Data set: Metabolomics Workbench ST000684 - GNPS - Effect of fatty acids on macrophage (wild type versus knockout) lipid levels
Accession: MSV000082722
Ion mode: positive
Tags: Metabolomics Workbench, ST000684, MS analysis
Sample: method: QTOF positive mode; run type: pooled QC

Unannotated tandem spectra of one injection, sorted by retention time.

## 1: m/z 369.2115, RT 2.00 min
m/z = 59.0630, 110.9751, 140.0118, 193.0518, 221.0865, 233.0877, 301.1430, 309.2816, 310.1779, 310.2830, 319.2570, 337.2752, 351.3230, 369.2102
intensity = 9, 12, 9, 11, 8, 24, 13, 36, 8, 170, 8, 10, 20, 1000

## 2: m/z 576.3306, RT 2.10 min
m/z = 88.1134, 119.0859, 133.0650, 135.0822, 235.1460, 243.1027, 261.1123, 263.1266, 307.1165, 397.2014, 411.1822, 531.2759, 576.3302
intensity = 89, 170, 40, 8, 12, 7, 7, 71, 22, 80, 38, 458, 1000

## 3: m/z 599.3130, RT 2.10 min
m/z = 69.0467, 119.0855, 133.0649, 219.1749, 235.1499, 263.1276, 307.1169, 397.1977, 411.1808, 470.2285, 526.3018, 531.2735, 539.3073, 599.3107
intensity = 72, 116, 32, 108, 13, 40, 12, 56, 39, 46, 16, 639, 16, 1000

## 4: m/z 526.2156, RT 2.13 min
m/z = 89.0591, 133.0844, 223.0533, 271.2079, 279.1172, 321.0272, 327.2003, 335.1780, 341.3014, 397.0638, 453.1234, 509.1861, 509.4053, 526.2194
intensity = 24, 29, 67, 22, 25, 17, 99, 41, 16, 57, 209, 1000, 161, 104

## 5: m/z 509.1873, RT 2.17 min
m/z = 147.1207, 223.0517, 271.2033, 279.1115, 321.0336, 323.0382, 335.1783, 397.0661, 435.1555, 436.1591, 448.2178, 453.1187, 492.2299, 509.1844
intensity = 13, 24, 14, 28, 44, 11, 29, 31, 11, 14, 17, 104, 40, 1000

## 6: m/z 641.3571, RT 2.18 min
m/z = 59.0682, 111.0922, 301.2056, 302.1297, 363.2534, 385.2075, 464.3450, 521.2389, 531.2770, 553.2432, 581.4011, 581.4266, 624.4482, 641.3619
intensity = 8, 376, 19, 9, 26, 5, 29, 25, 25, 13, 7, 26, 20, 1000

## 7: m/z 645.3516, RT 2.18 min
m/z = 115.0902, 353.1946, 367.2916, 371.2188, 372.2107, 453.3403, 454.3596, 532.2811, 585.4119, 585.4751, 604.2460, 610.4188, 610.4500, 628.3594
intensity = 1000, 350, 475, 239, 419, 594, 264, 215, 300, 225, 457, 268, 613, 311

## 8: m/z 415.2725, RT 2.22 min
m/z = 119.0855, 295.1951, 313.2038, 355.2188, 397.3109
intensity = 37, 1000, 15, 177, 28

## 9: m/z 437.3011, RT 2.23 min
m/z = 59.0627, 261.0448, 295.1949, 303.1225, 336.2227, 355.2186, 355.2639, 377.1320, 377.1994, 377.2438, 377.3280, 396.2746, 419.2881, 437.3058
intensity = 29, 26, 948, 16, 107, 107, 40, 90, 648, 18, 16, 22, 32, 1000

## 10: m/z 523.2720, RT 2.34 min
m/z = 59.0632, 184.0715, 235.1516, 300.2047, 301.1519, 331.1383, 365.2688, 403.2167, 403.2387, 404.0185, 463.2120, 463.3002, 463.3715, 523.2729
intensity = 136, 21, 30, 20, 20, 21, 38, 48, 34, 23, 24, 177, 18, 1000

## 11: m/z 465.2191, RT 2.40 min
m/z = 220.1239, 223.1484, 225.0678, 235.1480, 237.1640, 281.1112, 299.1219, 313.1331, 331.1466, 345.2095, 361.1997, 405.2250, 447.3201, 465.2170
intensity = 332, 165, 54, 1000, 207, 102, 61, 87, 880, 56, 137, 59, 83, 306

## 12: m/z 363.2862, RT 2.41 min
m/z = 59.0628, 149.0219, 153.0696, 197.1325, 251.0464, 290.2095, 303.1408, 305.2351, 310.2373, 318.2837, 321.2095, 322.2122, 346.2697, 363.2897
intensity = 27, 46, 36, 31, 155, 83, 31, 43, 29, 35, 109, 850, 49, 1000

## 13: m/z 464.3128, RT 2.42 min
m/z = 59.0614, 88.1133, 171.1399, 292.3043, 303.2318, 310.3109, 403.2052, 403.2263, 404.2179, 423.1897, 423.2849, 423.3401, 447.3144, 464.3197
intensity = 32, 22, 76, 79, 120, 95, 41, 42, 640, 56, 26, 65, 30, 1000

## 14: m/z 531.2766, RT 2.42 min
m/z = 111.0445, 119.0849, 133.0649, 135.0795, 235.1466, 243.0970, 263.1282, 279.1212, 307.1171, 397.2000, 411.1772, 471.2963, 472.3132, 531.2727
intensity = 9, 392, 84, 9, 34, 14, 45, 24, 47, 78, 52, 8, 18, 1000

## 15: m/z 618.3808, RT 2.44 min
m/z = 88.1121, 321.2091, 336.1879, 455.3648, 459.2225, 477.2280, 477.3575, 520.2735, 531.2558, 557.2001, 558.2574, 558.3146, 583.4257, 618.3747
intensity = 67, 38, 438, 44, 122, 50, 74, 54, 35, 46, 42, 133, 58, 1000

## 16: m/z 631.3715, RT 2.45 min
m/z = 101.1091, 219.1751, 220.1775, 301.1444, 313.2746, 327.2270, 331.2849, 332.2835, 349.3216, 456.3355, 570.2029, 572.3200, 614.3715, 631.3677
intensity = 27, 27, 53, 61, 47, 1000, 51, 33, 27, 27, 40, 27, 26, 410

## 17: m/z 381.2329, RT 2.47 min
m/z = 102.1272, 289.2519, 321.2104, 322.2133, 340.1887, 363.2960, 381.2300
intensity = 12, 15, 1000, 18, 19, 19, 107

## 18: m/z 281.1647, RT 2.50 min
m/z = 93.0348, 121.0296, 122.0315, 123.0341, 149.0227, 150.0262, 151.0281, 205.0877, 206.0889, 207.0889, 239.1444, 245.2267, 263.2355, 281.1653
intensity = 15, 42, 30, 26, 567, 832, 1000, 46, 71, 156, 15, 19, 29, 290

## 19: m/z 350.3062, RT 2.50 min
m/z = 95.0830, 123.1211, 125.1327, 151.0948, 239.2327, 241.2368, 259.2580, 266.1673, 314.2845, 315.2802, 332.2881, 333.2584, 333.2893, 350.3043
intensity = 12, 14, 9, 34, 27, 36, 20, 20, 25, 257, 20, 14, 203, 1000

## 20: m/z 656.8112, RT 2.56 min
m/z = 525.1790, 526.1872, 527.1842, 528.1937, 581.2432, 582.2477, 583.2496, 584.2513, 637.3051, 638.3074, 639.3106, 640.3151, 654.3340, 656.8098
intensity = 79, 40, 108, 41, 263, 80, 407, 260, 812, 123, 1000, 928, 84, 219

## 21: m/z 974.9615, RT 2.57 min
m/z = 525.1815, 581.2413, 582.2471, 637.3064, 638.3085, 639.3051, 640.3168, 654.3298, 655.3296, 659.2874, 660.2875, 966.4402, 966.9496, 974.9580
intensity = 24, 171, 30, 1000, 198, 19, 16, 224, 48, 748, 159, 38, 27, 571

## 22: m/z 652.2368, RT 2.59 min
m/z = 184.0675, 279.1566, 295.1958, 296.2043, 321.2302, 322.2099, 322.2846, 361.1563, 467.3665, 511.3889, 579.2123, 635.2931, 637.3147, 652.2454
intensity = 27, 20, 27, 21, 29, 29, 21, 30, 26, 36, 98, 1000, 65, 61

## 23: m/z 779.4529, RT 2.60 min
m/z = 142.1347, 143.1166, 143.1542, 449.2799, 581.2357, 637.2844, 659.2593, 659.2912, 719.2889, 719.3175, 719.4065, 738.2657, 762.3507, 762.4132
intensity = 26, 206, 1000, 61, 69, 18, 28, 269, 119, 99, 19, 29, 30, 30

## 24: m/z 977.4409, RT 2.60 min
m/z = 639.3095, 659.2897, 659.7843, 660.2889, 661.2873, 977.4361
intensity = 29, 1000, 16, 186, 18, 585

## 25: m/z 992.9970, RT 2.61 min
m/z = 356.3487, 357.3552, 581.2534, 637.3089, 638.3220, 654.3315, 661.2904, 662.2870, 695.3305, 695.3617, 695.4143, 696.3627, 696.4039, 992.9877
intensity = 106, 65, 109, 1000, 151, 235, 39, 69, 63, 543, 34, 242, 51, 44

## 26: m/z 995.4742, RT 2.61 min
m/z = 358.1237, 358.3725, 638.3122, 655.3416, 659.2908, 660.2910, 695.3589, 696.3463, 696.3653, 696.3868, 697.3618, 821.4090, 935.5720, 995.4778
intensity = 59, 79, 62, 46, 1000, 172, 807, 78, 49, 84, 47, 38, 41, 542

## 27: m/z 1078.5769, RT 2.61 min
m/z = 119.0844, 133.0639, 263.1258, 307.1175, 397.2027, 411.1725, 425.3082, 442.3423, 442.3718, 531.2746, 548.2980, 548.3467, 1048.5404, 1078.5656
intensity = 39, 18, 26, 20, 67, 12, 16, 12, 12, 1000, 108, 11, 10, 462

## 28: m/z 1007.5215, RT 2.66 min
m/z = 369.2968, 370.3008, 371.3048, 581.2457, 637.3079, 638.3096, 654.3362, 655.3361, 659.2897, 661.2961, 724.4119, 725.4157, 947.5179, 1007.5291
intensity = 180, 188, 81, 125, 1000, 208, 273, 61, 81, 41, 808, 207, 151, 400

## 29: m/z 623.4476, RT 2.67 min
m/z = 89.0597, 133.0856, 155.0959, 168.1078, 177.1109, 267.1833, 328.0852, 436.1733, 448.3277, 482.3511, 482.3662, 614.9343, 615.4318, 623.4490
intensity = 34, 53, 19, 27, 38, 25, 28, 22, 44, 51, 108, 165, 155, 1000

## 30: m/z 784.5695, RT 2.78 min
m/z = 184.0739, 309.2793, 335.3055, 427.2783, 428.3044, 599.5018, 655.2513, 748.4654, 766.4782, 766.5503, 767.3860, 767.5375, 767.5576, 767.5898
intensity = 74, 1000, 62, 88, 81, 232, 75, 67, 256, 81, 81, 152, 186, 179

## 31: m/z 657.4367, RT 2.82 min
m/z = 301.1403, 301.2029, 379.2817, 537.2441, 553.2538, 583.2372, 584.2520, 597.2380, 640.3183
intensity = 1000, 20, 222, 12, 26, 11, 13, 11, 38

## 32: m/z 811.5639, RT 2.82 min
m/z = 321.2103, 377.2387, 395.2450, 455.2693, 659.4933, 659.5353, 677.4764, 735.5092, 751.5416, 793.4823, 794.3809, 794.3934, 794.4507, 811.5621
intensity = 282, 16, 168, 663, 126, 13, 18, 12, 131, 13, 10, 9, 7, 1000

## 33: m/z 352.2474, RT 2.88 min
m/z = 59.0595, 59.0643, 74.0981, 127.0901, 195.1116, 239.1469, 269.1570, 279.0894, 292.2195, 334.3010, 335.1932, 335.2824, 335.3091, 352.2487
intensity = 46, 49, 1000, 83, 89, 42, 45, 153, 164, 100, 67, 123, 218, 542

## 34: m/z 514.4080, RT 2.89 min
m/z = 97.0649, 113.0604, 125.0221, 171.0294, 212.2404, 227.0942, 247.1353, 321.2095, 395.2484, 441.3296, 455.2737, 479.3850, 497.3847, 514.4136
intensity = 39, 95, 81, 157, 49, 80, 49, 227, 92, 40, 278, 111, 284, 1000

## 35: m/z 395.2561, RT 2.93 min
m/z = 195.1223, 196.1225, 205.1838, 210.1220, 312.1920, 321.2077, 335.2292, 335.2633, 336.1880, 337.2382, 359.3111, 377.2922, 378.3288, 395.2599
intensity = 33, 21, 17, 17, 26, 287, 74, 16, 22, 16, 17, 64, 46, 1000

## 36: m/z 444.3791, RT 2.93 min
m/z = 59.0627, 71.0911, 88.1123, 185.1162, 315.2469, 345.2838, 377.3036, 377.3332, 391.3553, 409.3257, 409.3621, 427.2442, 427.3675, 444.3815
intensity = 309, 33, 71, 43, 31, 32, 51, 34, 34, 44, 39, 45, 171, 1000

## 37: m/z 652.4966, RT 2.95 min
m/z = 149.0208, 205.0878, 279.1592, 309.2789, 309.3038, 339.2876, 357.2899, 374.3346, 537.4855, 635.3168, 635.3416, 635.4672, 635.4868, 652.5026
intensity = 133, 90, 290, 400, 26, 35, 29, 59, 45, 107, 58, 29, 104, 1000

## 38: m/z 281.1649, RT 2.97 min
m/z = 98.9763, 113.0509, 121.0276, 122.0293, 123.0359, 149.0226, 150.0258, 151.0271, 159.0330, 205.0841, 206.0882, 207.0901, 239.1609, 281.1660
intensity = 13, 13, 45, 36, 54, 542, 781, 1000, 25, 32, 69, 175, 13, 241

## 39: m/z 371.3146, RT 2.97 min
m/z = 59.0622, 73.0492, 83.0481, 88.1126, 89.1148, 111.0468, 129.0573, 157.0959, 266.9948, 325.3303, 326.3329, 353.3075, 354.3379, 355.0667
intensity = 796, 83, 141, 235, 76, 100, 86, 94, 345, 576, 1000, 113, 151, 378

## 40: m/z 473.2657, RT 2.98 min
m/z = 59.0630, 88.1134, 152.1146, 350.9600, 410.8986, 413.2700, 413.3025, 438.3565, 438.3781, 438.4008, 455.3457, 456.3356, 456.3673, 473.2648
intensity = 181, 114, 14, 31, 30, 11, 15, 16, 35, 16, 24, 16, 8, 1000

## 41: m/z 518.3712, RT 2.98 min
m/z = 159.0639, 265.2446, 311.2652, 313.2684, 313.2795, 381.2992, 441.3179, 483.3667, 483.3898, 501.3091, 501.3213, 501.3434, 501.3719, 518.3688
intensity = 479, 53, 14, 25, 14, 1000, 410, 20, 13, 45, 14, 101, 14, 642

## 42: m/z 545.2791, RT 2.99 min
m/z = 165.0284, 183.0407, 229.0016, 361.1020, 379.1107, 433.7974, 435.1666, 545.2820
intensity = 35, 105, 285, 10, 98, 20, 1000, 429

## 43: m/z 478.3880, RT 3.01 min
m/z = 59.0613, 88.0759, 88.1132, 113.0613, 437.2880, 437.3117, 443.2867, 443.3803, 460.3885, 461.2641, 461.3854, 478.3925
intensity = 17, 16, 1000, 12, 12, 126, 35, 47, 24, 60, 60, 802

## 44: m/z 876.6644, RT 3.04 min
m/z = 133.0883, 184.0705, 313.3111, 357.3340, 531.2627, 531.2774, 577.5266, 655.4830, 673.5104, 823.4965, 833.0707, 859.4587, 859.6375, 876.6656
intensity = 10, 9, 27, 11, 13, 8, 42, 9, 12, 8, 8, 8, 79, 1000

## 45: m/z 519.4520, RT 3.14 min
m/z = 59.0624, 159.0643, 160.0681, 270.2746, 381.3014, 382.3050, 389.2921, 442.3251, 475.3749, 484.3733, 491.3641, 501.3578, 502.3417, 519.4501
intensity = 32, 114, 39, 19, 45, 242, 17, 100, 1000, 31, 47, 37, 17, 152

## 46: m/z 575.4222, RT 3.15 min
m/z = 59.0620, 149.0232, 150.0262, 205.0869, 206.0909, 279.1584, 280.1635, 296.1835, 387.3021, 428.3242, 499.3515, 515.2692, 516.3195, 540.3658
intensity = 66, 612, 213, 387, 242, 1000, 821, 77, 107, 31, 69, 50, 33, 44

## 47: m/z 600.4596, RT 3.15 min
m/z = 133.0859, 177.1074, 219.1727, 220.1765, 221.1791, 222.1779, 327.1768, 355.2103, 415.2516, 425.3286, 453.3603, 583.3846, 583.4565, 600.4541
intensity = 17, 12, 70, 121, 68, 23, 38, 14, 95, 105, 147, 50, 15, 1000

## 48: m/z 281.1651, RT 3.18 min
m/z = 93.0349, 121.0288, 122.0318, 123.0337, 127.0909, 149.0227, 149.0509, 150.0260, 151.0288, 205.0860, 206.0899, 207.0905, 281.1653
intensity = 13, 38, 41, 35, 16, 545, 16, 686, 1000, 31, 72, 187, 297

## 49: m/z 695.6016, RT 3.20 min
m/z = 350.3040, 351.3094, 580.5389, 677.4625, 695.6003
intensity = 37, 1000, 81, 12, 321

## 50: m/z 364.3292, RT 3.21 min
m/z = 151.0963, 253.2609, 254.2541, 255.2581, 273.2697, 323.2262, 323.3170, 327.2889, 328.2892, 329.2014, 329.2527, 329.2965, 347.3077, 364.3251
intensity = 44, 26, 29, 110, 30, 1000, 128, 36, 67, 28, 28, 734, 533, 379

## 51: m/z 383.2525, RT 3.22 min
m/z = 301.1383, 323.2263, 323.3117, 324.2266, 341.2325, 365.3284, 383.2529
intensity = 46, 1000, 11, 24, 21, 10, 328

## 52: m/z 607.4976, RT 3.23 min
m/z = 59.0623, 300.1876, 301.1420, 312.2996, 323.2264, 329.2434, 367.2702, 400.3245, 418.3479, 547.2578, 549.3688, 571.2502, 605.4702, 607.4990
intensity = 26, 21, 768, 12, 1000, 448, 13, 14, 14, 30, 14, 12, 30, 824

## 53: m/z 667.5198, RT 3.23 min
m/z = 309.2108, 322.2087, 323.2257, 323.3126, 341.2324, 351.3089, 372.3092, 383.2479, 383.2657, 552.5319, 607.3924, 607.4961, 649.4268, 667.5187
intensity = 146, 14, 481, 47, 13, 30, 13, 19, 13, 19, 12, 545, 11, 1000

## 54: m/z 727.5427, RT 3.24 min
m/z = 309.2128, 323.2270, 383.2491, 443.2695, 607.4990, 667.4131, 667.5190, 668.5170, 683.4059, 727.5467
intensity = 104, 202, 65, 161, 366, 10, 1000, 20, 13, 151

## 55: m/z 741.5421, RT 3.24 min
m/z = 220.1790, 397.2912, 413.2547, 456.3176, 558.4648, 626.5170, 681.4057, 681.5312, 682.4709, 682.5004, 724.3924, 724.4418, 724.4778, 724.5330
intensity = 149, 392, 190, 123, 203, 144, 337, 1000, 262, 187, 154, 193, 116, 193

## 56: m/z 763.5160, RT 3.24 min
m/z = 349.2708, 367.2859, 419.1952, 419.2281, 419.2925, 419.3445, 479.2490, 485.3087, 578.5193, 703.4507, 703.5524, 705.4705, 727.5355, 746.5195
intensity = 134, 420, 284, 147, 221, 184, 118, 119, 1000, 286, 191, 706, 291, 344

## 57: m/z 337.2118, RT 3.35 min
m/z = 59.0627, 201.0455, 236.1486, 254.1476, 279.0925, 320.3011, 337.2148
intensity = 1000, 10, 12, 21, 37, 10, 517

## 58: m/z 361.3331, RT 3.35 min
m/z = 105.0333, 106.0403, 137.0804, 163.0758, 164.0787, 240.9858, 301.1413, 302.1461, 312.2914, 320.2958, 326.2690, 343.2455, 344.1338, 344.1582
intensity = 115, 101, 71, 503, 469, 212, 1000, 236, 84, 102, 86, 62, 74, 140

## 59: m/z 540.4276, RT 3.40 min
m/z = 149.0940, 165.0905, 189.0920, 191.1080, 193.0858, 207.1031, 209.1171, 211.0965, 235.0966, 253.1068, 271.1163, 459.3947, 523.4021, 540.4299
intensity = 46, 153, 48, 349, 54, 72, 54, 89, 144, 438, 107, 45, 823, 1000

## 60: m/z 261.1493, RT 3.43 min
m/z = 59.0644, 98.9753, 99.9786, 139.9956, 141.0025, 158.9980, 159.0386, 159.0724, 160.0037, 160.0378, 201.0255, 201.0567, 244.1780, 261.1519
intensity = 179, 1000, 233, 335, 598, 483, 294, 378, 547, 295, 141, 519, 260, 188

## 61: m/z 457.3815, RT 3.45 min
m/z = 59.0613, 155.0330, 173.0455, 198.9880, 285.1697, 323.2279, 362.3469, 397.2934, 397.3294, 408.3539, 422.3695, 440.2417, 440.3542, 440.3720
intensity = 214, 98, 104, 63, 107, 52, 45, 1000, 89, 146, 49, 100, 37, 62

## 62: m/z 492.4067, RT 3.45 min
m/z = 60.0826, 101.1050, 101.1114, 102.1279, 307.1110, 363.1745, 391.2736, 391.2885, 399.0596, 419.2366, 475.2035, 475.2878, 475.3109, 492.4028
intensity = 25, 31, 28, 1000, 91, 269, 27, 38, 22, 220, 32, 127, 250, 700

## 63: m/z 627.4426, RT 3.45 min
m/z = 59.0610, 236.1487, 285.1464, 285.1663, 301.1409, 309.2298, 349.2859, 349.3328, 365.3151, 413.2674, 567.2286, 587.2555, 610.3797, 627.4362
intensity = 53, 8, 14, 99, 24, 15, 10, 159, 16, 42, 39, 20, 14, 1000

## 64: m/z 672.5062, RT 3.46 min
m/z = 184.0747, 227.1269, 381.2293, 393.2946, 394.3036, 399.2288, 467.3722, 483.3719, 547.0143, 637.4274, 637.4686, 637.5394, 655.4888, 672.5092
intensity = 45, 79, 86, 176, 197, 129, 189, 161, 36, 45, 217, 58, 111, 1000

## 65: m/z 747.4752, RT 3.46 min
m/z = 184.0756, 276.0972, 400.1503, 438.2098, 506.1875, 506.2052, 562.2546, 600.3047, 618.3240, 674.3776, 687.4964, 729.5151, 730.4430, 747.4734
intensity = 135, 275, 220, 72, 260, 114, 432, 171, 1000, 539, 90, 73, 182, 764

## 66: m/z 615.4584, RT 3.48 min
m/z = 89.0600, 133.0841, 177.1109, 221.1415, 468.3798, 480.8239, 555.1784, 555.2601, 555.3383, 564.3768, 606.9390, 607.4320, 607.4645, 615.4577
intensity = 17, 72, 47, 26, 55, 17, 22, 41, 49, 15, 139, 16, 16, 1000

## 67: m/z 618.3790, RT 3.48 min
m/z = 88.0723, 88.1128, 149.0254, 228.1481, 276.0929, 423.3332, 441.3352, 453.3580, 469.3507, 506.1957, 531.2743, 583.3940, 590.3723, 601.4182
intensity = 31, 1000, 41, 25, 83, 69, 105, 71, 108, 187, 38, 161, 40, 41

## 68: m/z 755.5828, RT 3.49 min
m/z = 219.1723, 301.1390, 365.1365, 365.3036, 413.2670, 738.5212, 755.5789
intensity = 12, 21, 39, 191, 1000, 12, 288

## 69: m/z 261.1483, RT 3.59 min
m/z = 54.9904, 88.1155, 98.9736, 99.9793, 139.9977, 141.0027, 141.0408, 159.0008, 159.0331, 160.0373, 222.8045, 222.9162, 227.1954
intensity = 35, 67, 1000, 478, 383, 168, 112, 179, 238, 284, 71, 141, 214

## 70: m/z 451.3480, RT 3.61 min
m/z = 59.0634, 60.0664, 60.0884, 88.1162, 173.0796, 284.2668, 350.1626, 392.2726, 415.3523, 415.3709, 415.3996, 433.3500, 433.3941, 451.3531
intensity = 366, 71, 19, 45, 42, 36, 40, 47, 33, 22, 22, 100, 55, 1000

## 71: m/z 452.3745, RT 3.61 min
m/z = 121.1003, 133.1017, 137.1349, 219.2171, 239.1488, 325.2904, 343.3033, 351.2575, 361.3191, 417.3261, 417.3456, 434.3760, 435.3495, 452.3784
intensity = 53, 37, 30, 32, 74, 65, 387, 39, 38, 96, 96, 36, 1000, 553

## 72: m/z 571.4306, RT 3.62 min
m/z = 89.0637, 133.0872, 177.1120, 293.2157, 353.2171, 413.2670, 428.2585, 511.2180, 518.8799, 554.4727, 562.9109, 563.4053, 563.4274, 571.4308
intensity = 46, 86, 85, 31, 40, 190, 25, 34, 28, 29, 195, 42, 50, 1000

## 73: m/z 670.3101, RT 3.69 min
m/z = 329.0977, 541.1564, 597.2199, 653.2823, 670.3083
intensity = 15, 81, 251, 1000, 213

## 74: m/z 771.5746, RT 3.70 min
m/z = 184.0727, 381.1909, 381.3009, 408.2477, 413.2667, 493.3651, 630.4820, 656.5862, 712.4413, 735.4656, 753.4703, 753.5133, 753.5544, 754.5115
intensity = 37, 24, 30, 25, 1000, 23, 78, 19, 20, 20, 38, 110, 42, 56

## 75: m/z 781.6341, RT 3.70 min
m/z = 184.0719, 381.2978, 391.2185, 391.3150, 413.2659, 423.3204, 722.5583, 763.4729, 764.4592, 764.5802
intensity = 18, 1000, 11, 31, 55, 19, 10, 38, 17, 13

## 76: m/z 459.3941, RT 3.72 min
m/z = 59.0628, 69.0462, 88.1131, 301.1385, 353.3251, 391.3041, 399.2888, 399.3365, 401.3222, 410.3483, 424.3234, 442.3022, 442.3654, 459.3933
intensity = 442, 136, 24, 150, 19, 33, 32, 29, 25, 24, 26, 25, 61, 1000

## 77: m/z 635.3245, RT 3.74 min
m/z = 163.1125, 219.1709, 223.0466, 271.2054, 279.1155, 361.1086, 417.1496, 467.1411, 523.2005, 577.3711, 579.2641, 618.4334, 618.4467, 635.3279
intensity = 26, 35, 18, 12, 16, 20, 15, 73, 154, 14, 232, 25, 10, 1000

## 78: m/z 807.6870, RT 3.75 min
m/z = 184.0743, 399.2608, 406.3385, 407.3529, 407.3899, 414.2679, 415.2799, 417.3701, 425.3580, 606.5338, 687.4508, 790.4788, 807.6882
intensity = 16, 7, 8, 464, 8, 9, 6, 30, 26, 5, 6, 6, 1000

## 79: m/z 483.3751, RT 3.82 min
m/z = 59.0622, 133.0854, 270.2762, 340.2125, 349.2342, 423.3255, 442.3371, 459.3066, 465.4348, 466.3155, 466.3990, 474.8665, 475.3546, 483.3734
intensity = 59, 32, 63, 26, 31, 130, 104, 27, 24, 23, 58, 136, 25, 1000

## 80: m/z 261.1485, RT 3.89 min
m/z = 98.9761, 99.9806, 140.0025, 141.0036, 149.0302, 158.9959, 159.0334, 159.9994, 160.0353, 200.0266, 201.0600, 220.0578, 220.0968, 244.1259
intensity = 1000, 432, 340, 404, 96, 238, 277, 153, 225, 87, 146, 107, 78, 82

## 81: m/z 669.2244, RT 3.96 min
m/z = 59.0624, 219.1730, 279.0940, 279.1674, 301.1386, 391.3116, 413.2597, 413.2737, 549.4926, 596.3505, 609.3407, 652.4644, 652.4917, 669.2247
intensity = 152, 204, 167, 46, 65, 49, 67, 74, 40, 84, 55, 56, 49, 1000

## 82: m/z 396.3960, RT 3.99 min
m/z = 59.0627, 168.0329, 172.0470, 284.1645, 295.1963, 336.1852, 338.3418, 351.3541, 364.3352, 378.3618, 379.2726, 379.3369, 379.3615, 396.3959
intensity = 798, 20, 43, 47, 48, 31, 35, 40, 65, 52, 44, 37, 30, 1000

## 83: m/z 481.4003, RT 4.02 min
m/z = 59.0646, 88.1119, 89.1153, 167.9990, 301.1424, 413.2679, 421.3493, 440.3234, 446.3592, 463.2544, 463.3767, 463.4283, 464.4014, 481.3945
intensity = 46, 414, 229, 48, 57, 585, 42, 61, 61, 73, 44, 148, 129, 1000

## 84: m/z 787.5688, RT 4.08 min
m/z = 184.0711, 285.1695, 386.9772, 395.3128, 396.2923, 396.3154, 397.2910, 413.2510, 618.3095, 628.5240, 689.4576, 751.4755, 769.5482, 787.5716
intensity = 45, 102, 18, 34, 19, 25, 879, 25, 23, 31, 33, 64, 43, 1000

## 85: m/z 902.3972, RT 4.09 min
m/z = 387.2810, 649.2012, 689.2427, 767.3030, 807.3602, 842.4077, 842.4404, 885.3716
intensity = 27, 30, 21, 54, 70, 11, 28, 1000

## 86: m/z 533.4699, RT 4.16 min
m/z = 59.0629, 143.1175, 143.1525, 259.1532, 260.1661, 313.2656, 313.2856, 314.2795, 391.2933, 473.2730, 473.2960, 498.3895, 515.4283, 516.3983
intensity = 92, 127, 259, 81, 57, 64, 33, 194, 82, 61, 44, 1000, 32, 168

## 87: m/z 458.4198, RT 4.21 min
m/z = 88.1134, 285.1646, 286.1722, 315.1749, 377.3472, 391.3587, 397.2974, 398.2975, 400.3695, 409.3300, 423.3805, 441.3234, 441.3854, 458.4164
intensity = 537, 46, 46, 63, 70, 76, 46, 360, 58, 68, 224, 137, 199, 1000

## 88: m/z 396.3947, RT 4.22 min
m/z = 59.0622, 118.0877, 118.1250, 149.0168, 284.1766, 285.1625, 295.1870, 338.3475, 364.3305, 378.3531, 379.3117, 379.3310, 379.3604, 396.3965
intensity = 1000, 48, 42, 18, 16, 16, 26, 37, 44, 23, 14, 31, 28, 927

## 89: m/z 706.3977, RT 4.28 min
m/z = 88.1125, 184.0736, 367.3276, 368.3162, 369.3329, 413.2705, 427.2858, 547.4780, 565.4711, 670.5405, 671.4107, 671.4874, 688.5106, 706.3950
intensity = 209, 124, 69, 69, 51, 59, 91, 87, 80, 41, 45, 41, 101, 1000

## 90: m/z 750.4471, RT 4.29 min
m/z = 184.0724, 219.1731, 314.1073, 370.1708, 413.2657, 532.2822, 609.4801, 733.4559, 748.0337, 750.4448
intensity = 68, 7, 9, 6, 160, 24, 6, 6, 10, 1000

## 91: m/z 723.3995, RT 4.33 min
m/z = 59.0632, 184.0737, 185.0750, 608.5743, 625.5518, 705.4953, 706.4797, 723.3987
intensity = 76, 119, 23, 71, 48, 38, 25, 1000
